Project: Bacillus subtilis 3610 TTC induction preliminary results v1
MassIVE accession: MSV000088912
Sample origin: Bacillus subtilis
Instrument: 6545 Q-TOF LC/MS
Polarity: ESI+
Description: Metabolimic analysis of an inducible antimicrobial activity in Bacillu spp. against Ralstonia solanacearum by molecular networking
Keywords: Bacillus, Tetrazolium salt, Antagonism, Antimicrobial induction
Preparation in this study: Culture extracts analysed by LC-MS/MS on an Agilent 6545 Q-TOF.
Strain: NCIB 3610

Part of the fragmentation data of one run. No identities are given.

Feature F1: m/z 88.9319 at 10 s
50.8609 (44), 52.6139 (31), 53.5822 (30), 56.5587 (26), 60.6713 (84), 61.7113 (100), 61.7203 (47), 61.7261 (45), 62.6411 (46), 64.3186 (28), 65.1986 (66), 72.7204 (41), 76.7466 (25), 84.5591 (67)

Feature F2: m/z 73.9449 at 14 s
51.2474 (88), 52.4308 (35), 54.2322 (30), 58.3623 (100), 58.4884 (77), 58.4962 (30), 59.3165 (38), 59.5787 (24), 68.7067 (48), 69.8502 (67)

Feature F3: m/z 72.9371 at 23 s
54.9346 (52), 56.0449 (53), 63.7670 (50), 67.4199 (100), 67.4253 (57), 71.3423 (54)

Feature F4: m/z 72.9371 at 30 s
54.2071 (100), 61.6241 (85)

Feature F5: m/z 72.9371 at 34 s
71.9408 (33), 72.9370 (100)

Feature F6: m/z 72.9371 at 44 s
60.9865 (90), 66.8402 (100), 67.0898 (73)

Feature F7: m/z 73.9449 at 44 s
50.7329 (100), 50.7432 (36), 52.2904 (26), 53.7238 (33), 53.7338 (82), 63.7552 (81), 63.8846 (31), 67.0670 (51), 67.0728 (24), 70.1030 (35), 71.2797 (24)

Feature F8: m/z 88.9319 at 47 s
78.9324 (12), 78.9977 (100), 79.0167 (17), 79.0232 (14)

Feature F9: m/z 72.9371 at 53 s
55.6930 (82), 58.0424 (64), 72.9373 (100)

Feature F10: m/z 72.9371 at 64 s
53.9451 (52), 58.5165 (74), 67.6777 (53), 72.9365 (100)

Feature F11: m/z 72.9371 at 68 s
57.3535 (72), 72.9381 (100)

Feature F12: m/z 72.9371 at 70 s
62.9075 (34), 72.9373 (100)

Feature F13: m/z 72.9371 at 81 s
63.5261 (34), 70.5813 (29), 70.9415 (32), 70.9579 (46), 72.9370 (100)

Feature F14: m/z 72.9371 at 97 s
72.9374 (100)

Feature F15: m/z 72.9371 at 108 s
68.4569 (100)

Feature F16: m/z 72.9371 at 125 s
55.9343 (83), 68.4357 (100), 70.5265 (55)

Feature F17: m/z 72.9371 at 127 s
53.2775 (100)

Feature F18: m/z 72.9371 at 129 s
50.2260 (25), 50.2821 (100), 50.2951 (17), 50.9491 (75), 50.9626 (21), 52.5530 (45), 56.0577 (54), 60.8780 (61), 61.0932 (59), 61.1038 (18), 71.1307 (34)

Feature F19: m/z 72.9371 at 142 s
50.4064 (74), 53.5477 (92), 56.6423 (100), 57.3041 (70), 70.9403 (69)

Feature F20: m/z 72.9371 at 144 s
60.0816 (100), 72.9372 (74)

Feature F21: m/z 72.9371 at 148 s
53.9836 (79), 55.0803 (86), 60.1813 (95), 71.2514 (100)

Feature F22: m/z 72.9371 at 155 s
50.3696 (96), 55.7421 (87), 55.9341 (81), 56.0796 (100), 61.8271 (67)

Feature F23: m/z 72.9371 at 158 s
61.5557 (100)

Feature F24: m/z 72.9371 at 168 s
60.6635 (68), 66.5749 (71), 72.9381 (100)

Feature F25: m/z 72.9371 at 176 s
58.0872 (42), 58.3945 (46), 65.6845 (41), 72.9372 (100)

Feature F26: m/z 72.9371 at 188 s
66.8909 (49), 72.9388 (100)

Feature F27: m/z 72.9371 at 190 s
56.9181 (64), 62.4876 (71), 72.9379 (100)

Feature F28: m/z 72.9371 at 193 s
51.7301 (67), 51.7365 (29), 52.0572 (16), 52.0668 (19), 55.0542 (100), 55.7519 (23), 57.2558 (22), 57.6769 (21), 61.9398 (15), 67.3608 (29), 68.4268 (48)

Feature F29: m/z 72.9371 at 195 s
69.6815 (100)

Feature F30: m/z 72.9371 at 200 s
53.1785 (40), 56.7952 (69), 72.9357 (100)

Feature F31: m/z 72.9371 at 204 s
71.3110 (100)

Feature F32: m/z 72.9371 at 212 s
55.0437 (53), 60.0086 (70), 63.4277 (64), 64.3235 (77), 64.3293 (39), 70.3852 (100)

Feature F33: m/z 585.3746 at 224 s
71.9297 (5), 72.9387 (6), 102.0915 (14), 106.9400 (6), 121.0518 (23), 125.0949 (5), 174.1822 (9), 193.1405 (11), 202.1090 (12), 224.1251 (11), 225.0430 (8), 240.9348 (6), 245.2279 (7), 251.2383 (6), 268.3198 (6), 298.1430 (6), 321.7855 (11), 369.3575 (6), 379.2836 (5), 412.3957 (7), 473.3909 (8), 473.4041 (11), 485.3612 (5), 490.4236 (7), 505.4995 (6), 507.5138 (5), 562.6235 (5), 585.3772 (100)

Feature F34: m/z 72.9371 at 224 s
61.4169 (81), 61.4222 (50), 61.4313 (20), 64.1783 (100), 69.2428 (37), 71.3923 (28)

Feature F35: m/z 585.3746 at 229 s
72.9374 (8), 97.0660 (4), 97.1017 (4), 119.0904 (7), 121.0515 (6), 149.9397 (4), 162.0763 (4), 165.0898 (6), 191.1031 (7), 202.1099 (4), 223.2077 (7), 283.0610 (3), 293.1747 (6), 318.3094 (5), 357.8166 (4), 369.3479 (3), 385.2680 (7), 402.2159 (6), 425.6587 (4), 473.4024 (7), 490.4238 (5), 507.5052 (4), 559.7182 (5), 585.3745 (100)

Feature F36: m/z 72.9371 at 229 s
53.2770 (100), 53.5311 (29), 58.0657 (81), 58.2276 (35), 60.9861 (90), 61.6731 (45), 63.8000 (54)

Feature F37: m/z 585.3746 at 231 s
58.9978 (12), 59.9996 (11), 72.9367 (18), 73.9436 (12), 80.9699 (11), 88.9324 (20), 104.0100 (20), 105.9357 (14), 106.9446 (17), 122.0357 (13), 122.0549 (20), 149.0219 (11), 153.0894 (13), 216.8829 (13), 281.1380 (16), 291.2709 (14), 333.3216 (13), 339.8048 (11), 359.3182 (18), 370.3595 (10), 473.4009 (41), 474.4016 (16), 474.4148 (11), 483.7498 (12), 483.7638 (11), 490.4286 (26), 490.4480 (10), 585.3746 (100)

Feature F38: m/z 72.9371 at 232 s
62.3503 (100), 62.3554 (46), 64.3214 (42), 68.1745 (32), 68.1801 (35), 70.5711 (42), 70.5783 (40)

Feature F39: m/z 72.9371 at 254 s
64.5977 (100)

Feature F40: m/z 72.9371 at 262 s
50.6170 (55), 50.9750 (50), 51.1016 (37), 54.2987 (53), 56.1114 (100), 59.7215 (50), 60.3415 (47), 60.7870 (41), 61.3530 (94), 64.2565 (68)

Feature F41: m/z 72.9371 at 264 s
50.5399 (83), 51.1743 (100), 60.8922 (89), 61.9541 (81)

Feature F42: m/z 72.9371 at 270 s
51.3810 (20), 58.1766 (11), 58.3612 (19), 58.3657 (16), 60.2743 (13), 64.8125 (29), 68.2664 (30), 69.0710 (59), 69.0867 (12), 69.2674 (15), 72.9379 (100)

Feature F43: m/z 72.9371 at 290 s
64.2784 (100)

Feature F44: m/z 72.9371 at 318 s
55.4505 (60), 55.9345 (78), 61.9019 (100), 72.9371 (54)

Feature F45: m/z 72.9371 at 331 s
66.7784 (55), 72.9379 (100)

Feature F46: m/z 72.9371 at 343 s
70.5983 (100)

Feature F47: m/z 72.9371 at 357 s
60.8452 (48), 72.9380 (100)

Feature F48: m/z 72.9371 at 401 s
62.5856 (99), 67.6019 (100)

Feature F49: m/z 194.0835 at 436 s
63.0218 (4), 63.0268 (3), 64.0298 (23), 64.0482 (3), 91.0421 (100), 91.0702 (5), 107.0476 (13), 107.0608 (4), 116.0435 (14), 116.0500 (7), 131.0407 (11), 131.0492 (5), 131.0923 (5), 135.0450 (12), 135.0589 (5), 135.0668 (3), 194.0823 (48)

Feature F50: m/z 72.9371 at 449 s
50.6657 (58), 50.6708 (58), 50.6761 (38), 56.3968 (85), 57.9491 (41), 59.5681 (100), 68.3369 (38), 68.6545 (39), 71.4014 (82)

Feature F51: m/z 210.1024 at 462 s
104.0492 (19), 118.1198 (32), 121.0228 (23), 121.0524 (51), 149.9400 (22), 151.0333 (27), 193.0752 (33), 202.1813 (15), 210.1042 (100)
